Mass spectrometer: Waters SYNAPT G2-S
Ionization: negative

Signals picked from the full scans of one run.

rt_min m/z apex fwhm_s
12.01 392.872 4.6e2 124
12.01 490.808 4.6e2 88
12.01 738.744 4.1e2 41
12.01 280.896 3.9e2 44
12.01 309.169 3.3e2 25
12.01 246.036 3.3e2 87
12.01 271.062 3.0e2 48
12.01 444.884 1.6e2 23
12.01 763.748 1.3e2 40
12.07 840.763 1.1e3 160
12.07 486.861 5.6e2 68
12.07 418.875 4.8e2 76
12.07 782.734 2.4e2 59
12.15 197.991 3.6e2 28
12.15 292.983 3.3e2 132
12.15 318.949 2.4e2 28
12.20 406.848 4.7e2 96
12.20 808.727 1.8e2 25
12.20 835.748 1.2e2 40
12.20 742.831 1.1e2 20
12.28 389.156 5.0e2 31
12.28 491.350 4.2e2 140
12.28 265.935 2.6e2 92
12.28 792.723 1.8e2 23
12.34 721.775 3.2e2 51
12.34 225.955 2.1e2 71
12.34 181.991 1.8e2 28
12.40 432.849 9.6e2 99
12.40 746.775 6.9e2 124
12.40 364.863 5.0e2 48
12.40 402.902 4.5e2 168
12.40 726.711 4.5e2 84
12.40 196.023 3.9e2 76
12.40 417.882 3.7e2 72
12.40 842.744 2.2e2 43
12.48 768.693 2.7e2 56
12.48 236.959 2.6e2 69
12.48 574.763 2.4e2 92
12.48 401.909 2.4e2 36
12.48 848.746 2.1e2 96
